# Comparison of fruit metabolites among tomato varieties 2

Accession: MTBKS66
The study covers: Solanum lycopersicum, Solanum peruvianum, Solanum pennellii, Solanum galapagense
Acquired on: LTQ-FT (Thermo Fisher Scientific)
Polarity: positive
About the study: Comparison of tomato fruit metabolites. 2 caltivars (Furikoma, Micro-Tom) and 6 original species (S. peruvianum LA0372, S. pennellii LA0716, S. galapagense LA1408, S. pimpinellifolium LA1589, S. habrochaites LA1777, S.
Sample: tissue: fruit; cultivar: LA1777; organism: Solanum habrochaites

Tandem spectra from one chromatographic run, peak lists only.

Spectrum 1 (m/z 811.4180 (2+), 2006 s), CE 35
strong (>30%): 736.759 680.241 737.457
medium (5-30%): 788.482 680.973 1165.458 722.733 666.194 793.653 1164.476 1222.485 723.513 1066.487 1166.541
weak (<5%): 1065.673 802.204 666.984 1221.594 1223.525 728.307 727.574 794.478 994.301 995.548 1067.407 555.301 780.218 538.328

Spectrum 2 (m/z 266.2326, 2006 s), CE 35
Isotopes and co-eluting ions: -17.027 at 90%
strong (>30%): 237.999 201.916 249.231
medium (5-30%): 166.026 174.100
weak (<5%): 175.180 167.059 238.948 224.874 202.989 163.090 138.151 186.798 119.161 223.177

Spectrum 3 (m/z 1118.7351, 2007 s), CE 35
strong (>30%): 667.436 1082.517 728.446 1049.250 665.989 597.470 1032.375 1043.004
medium (5-30%): 721.554 1086.802 377.194 1053.820 670.078 841.400

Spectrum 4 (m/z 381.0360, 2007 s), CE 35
strong (>30%): 312.993 311.968
weak (<5%): 363.217

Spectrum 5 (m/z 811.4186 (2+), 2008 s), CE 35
strong (>30%): 736.780 680.219
medium (5-30%): 737.491 1165.523 788.296 681.011 788.956 722.779 793.536 666.123 1222.493 1164.516 1066.472 1166.450 794.408 723.494 728.023 666.974
weak (<5%): 1065.532 1221.299 1223.558 802.153 995.514 538.198 307.966 780.019 994.327 1067.463

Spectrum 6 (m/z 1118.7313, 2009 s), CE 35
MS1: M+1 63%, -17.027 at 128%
strong (>30%): 1100.479 1000.298 762.030 956.268 846.635 552.276 1032.477 827.958 682.550 471.314
medium (5-30%): 487.352 375.124 1058.405 988.484 977.612 1059.728 1002.594

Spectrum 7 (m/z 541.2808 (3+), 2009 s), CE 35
strong (>30%): 736.497
medium (5-30%): 491.337 509.703 525.573
weak (<5%): 680.059 497.955 737.405 626.321 583.088 481.968

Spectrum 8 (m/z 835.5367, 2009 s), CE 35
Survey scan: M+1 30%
strong (>30%): 802.833 752.872 794.178 803.498 696.194
medium (5-30%): 817.481 795.027 696.900 682.321 826.521 472.464 744.127 738.927 753.880 683.016
weak (<5%): 812.202 455.200 688.318 745.019 808.245 409.650 680.257 818.501 510.350 684.180 697.572 554.965 825.328

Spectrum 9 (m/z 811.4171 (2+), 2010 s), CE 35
strong (>30%): 736.974 680.182
medium (5-30%): 788.479 1165.503 666.197 680.924 722.768 793.688 1164.483 1066.440 1222.542
weak (<5%): 1166.474 723.550 995.345 727.993 666.961 1065.444 1221.447 802.017 1223.605 994.442 308.255 794.546 779.977 609.349 1067.516 789.401 1137.458

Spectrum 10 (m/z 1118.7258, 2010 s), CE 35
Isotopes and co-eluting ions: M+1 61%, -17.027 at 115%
strong (>30%): 490.052 1032.506 786.187 1012.698 625.939 920.936 1100.148
medium (5-30%): 773.860 775.438 1068.641 1091.739 668.198 1026.309 542.317

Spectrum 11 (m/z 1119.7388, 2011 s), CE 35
strong (>30%): 988.914 989.627 1024.049 1033.322 526.891 1046.253 1083.012 417.153 1101.331 1102.377 1069.947
medium (5-30%): 903.427 960.830

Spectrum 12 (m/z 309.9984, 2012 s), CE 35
strong (>30%): 282.024 246.068 267.902
medium (5-30%): 244.102 203.974 202.012 247.144 209.067 176.866 208.168
weak (<5%): 245.161 211.138 175.065 239.993 225.078 210.067 291.195 180.148 218.141 292.201 242.064

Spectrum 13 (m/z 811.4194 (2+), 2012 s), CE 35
strong (>30%): 736.928 680.245
medium (5-30%): 1165.588 788.361 680.990 1164.629 723.099 666.196 793.569 789.140 1066.489 1222.531
weak (<5%): 722.444 1166.556 1065.537 801.859 737.944 666.863 728.540 1223.522 308.323 995.451 727.679 1221.515 456.142 439.165 1067.463 794.699

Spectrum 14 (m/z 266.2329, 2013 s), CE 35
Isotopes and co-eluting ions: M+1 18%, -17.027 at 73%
strong (>30%): 249.166 238.026 202.054
medium (5-30%): 173.954 166.013 167.106
weak (<5%): 138.058 223.010 257.139 251.226 221.084 220.038 163.168 224.952 203.018 195.128 230.188

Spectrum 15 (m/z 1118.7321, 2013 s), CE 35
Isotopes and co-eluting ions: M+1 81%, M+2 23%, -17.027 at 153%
strong (>30%): 1100.487
medium (5-30%): 1000.985 1032.173 829.819 999.712 502.102 1006.919 950.883 1025.964
weak (<5%): 866.501

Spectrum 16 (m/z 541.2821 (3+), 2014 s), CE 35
strong (>30%): 736.545
medium (5-30%): 491.287 509.682
weak (<5%): 525.654 680.023 497.755 737.529 626.314 582.636 481.964 456.230

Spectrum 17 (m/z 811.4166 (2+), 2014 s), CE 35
strong (>30%): 736.798 680.555 737.474
medium (5-30%): 788.584 1165.507 679.933 666.484 723.130 794.023 1164.519 1222.524 1066.474 1166.425
weak (<5%): 1065.594 995.412 728.484 681.378 793.304 802.237 665.756 722.520 994.451 1223.589 727.517 308.192 439.196 1137.566 1221.557

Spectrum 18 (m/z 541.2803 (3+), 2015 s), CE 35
strong (>30%): 736.565
medium (5-30%): 491.403 509.857 525.738
weak (<5%): 680.053 497.970 582.944 626.365 482.268 737.372 456.214 808.404

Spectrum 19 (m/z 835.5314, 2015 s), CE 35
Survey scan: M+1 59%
strong (>30%): 803.048 696.333 794.308 752.729
medium (5-30%): 753.606 795.056 817.324 681.713 738.943 804.059 818.265 826.331 682.455 680.618
weak (<5%): 809.353 472.293 571.569 743.916 509.199 808.289 812.352 554.405 731.022 697.317 739.994 779.779 515.480 825.155

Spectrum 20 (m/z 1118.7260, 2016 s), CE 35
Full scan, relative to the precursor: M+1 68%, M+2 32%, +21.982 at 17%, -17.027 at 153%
strong (>30%): 943.505 1086.591 1100.547 615.304 704.736 1032.035 1000.287 1068.622 876.937 926.827
medium (5-30%): 666.390

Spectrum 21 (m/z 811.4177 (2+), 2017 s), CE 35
strong (>30%): 736.929 680.267
medium (5-30%): 788.481 1165.506 681.003 666.191 722.860 793.924 1222.518 1164.475
weak (<5%): 1066.434 723.495 1166.483 1065.406 737.938 728.493 995.330 1223.571 667.106 682.482 793.092 727.862 1221.671 994.395 789.536 801.972 456.275 308.325

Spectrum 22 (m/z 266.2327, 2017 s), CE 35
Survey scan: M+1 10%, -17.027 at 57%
strong (>30%): 249.097 237.991 202.023
medium (5-30%): 166.076 174.057 167.131
weak (<5%): 175.000 223.021 195.184 138.091 251.237 220.987 230.027 249.973 203.109

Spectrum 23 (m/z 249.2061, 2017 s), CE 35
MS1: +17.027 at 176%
strong (>30%): 173.071 117.076 115.039 175.049
medium (5-30%): 101.113 230.985 159.163
weak (<5%): 133.047 193.156 191.209 203.133 221.145 176.159

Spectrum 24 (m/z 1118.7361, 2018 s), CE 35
strong (>30%): 832.166 1082.424 1066.982
medium (5-30%): 957.064 1000.330 1100.281 670.011 795.165 604.968 723.955 1032.354 908.776 1086.345 511.080 682.224 820.213 938.631

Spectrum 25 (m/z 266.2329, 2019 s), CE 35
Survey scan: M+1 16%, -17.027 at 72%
strong (>30%): 249.025 237.930 202.066
medium (5-30%): 166.012 173.965 167.099
weak (<5%): 222.929 137.977 238.954

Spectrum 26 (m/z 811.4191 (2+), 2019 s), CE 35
strong (>30%): 736.784 680.395 737.451
medium (5-30%): 788.439 1165.499 666.541 722.789 793.734 1164.492 1222.548 1066.404 802.069 723.435 1166.477
weak (<5%): 681.467 1065.450 728.483 665.742 727.725 995.345 671.954 1221.598 1067.431 794.478 1223.566 308.184 994.376 456.165

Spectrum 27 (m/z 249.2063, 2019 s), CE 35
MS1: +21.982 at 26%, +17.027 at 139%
strong (>30%): 173.184 117.071 115.116 175.044
medium (5-30%): 101.067 231.045 159.135 133.026
weak (<5%): 203.231 193.075 191.043 135.119 86.114 97.122 189.129

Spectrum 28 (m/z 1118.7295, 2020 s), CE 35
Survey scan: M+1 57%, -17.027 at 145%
strong (>30%): 1032.230 466.089 1060.051 998.637 1055.292 609.921 890.177 956.387
medium (5-30%): 1100.539 1091.865 438.060 742.377

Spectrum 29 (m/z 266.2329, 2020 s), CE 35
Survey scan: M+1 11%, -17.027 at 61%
strong (>30%): 238.005 249.152 202.040
medium (5-30%): 165.865 174.034 167.041
weak (<5%): 230.093 251.030 194.970 175.177 223.031 198.172 239.052

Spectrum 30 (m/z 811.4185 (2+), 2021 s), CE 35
strong (>30%): 736.954 680.417
medium (5-30%): 788.453 722.899 1165.542 666.178 1066.525 794.023 1222.526
weak (<5%): 1164.502 1166.573 728.630 666.895 793.366 801.982 1065.458 995.500 738.035 727.917 456.323 994.643 308.311 1223.627 1359.577 681.453 1067.470 714.346 1221.396
